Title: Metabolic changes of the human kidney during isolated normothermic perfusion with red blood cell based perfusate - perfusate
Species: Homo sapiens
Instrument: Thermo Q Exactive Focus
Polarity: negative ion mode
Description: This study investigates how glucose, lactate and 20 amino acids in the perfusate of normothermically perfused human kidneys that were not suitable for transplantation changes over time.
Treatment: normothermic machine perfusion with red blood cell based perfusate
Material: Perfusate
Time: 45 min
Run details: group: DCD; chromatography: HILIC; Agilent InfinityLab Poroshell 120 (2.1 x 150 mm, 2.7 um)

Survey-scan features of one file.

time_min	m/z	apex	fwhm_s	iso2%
1.99	173.989	3.4e4	5	-
1.99	294.182	3.2e4	5	-
1.99	297.152	2.1e5	8	-
1.99	140.986	1.3e5	9	-
1.99	171.012	1.1e5	4	-
1.99	180.033	7.3e4	7	-
1.99	337.190	4.0e4	2	-
1.99	192.033	4.0e4	5	-
1.99	329.247	3.4e4	2	-
2.00	315.208	2.4e5	3	34
2.00	343.265	2.1e5	3	-
2.00	367.357	2.0e5	4	-
2.00	365.266	1.8e5	3	-
2.00	213.963	1.8e5	8	-
2.00	225.069	1.2e5	3	-
2.00	344.285	1.0e5	3	-
2.00	341.268	9.4e4	3	-
2.00	339.325	8.6e4	4	-
2.00	197.059	7.5e4	7	-
2.00	381.372	7.3e4	4	-
2.00	297.279	6.8e4	3	-
2.00	194.986	5.7e4	8	-
2.00	563.502	5.2e4	2	-
2.00	343.218	4.8e4	2	-
2.00	393.266	4.5e4	1	-
2.00	445.189	4.0e4	2	-
2.00	232.059	3.9e4	2	-
2.00	215.138	3.9e4	27	-
2.00	231.921	3.6e4	7	-
2.00	343.284	2.1e5	3	-
2.00	192.989	1.5e5	8	-
2.00	341.221	1.5e5	3	-
2.00	250.111	1.4e5	3	-
2.00	174.886	1.4e5	11	-
2.00	537.487	1.3e5	2	-
2.00	158.049	1.2e5	8	-
2.00	365.235	1.1e5	2	-
2.00	329.269	1.1e5	2	-
2.00	570.349	1.0e5	2	-
2.00	215.032	1.0e5	7	-
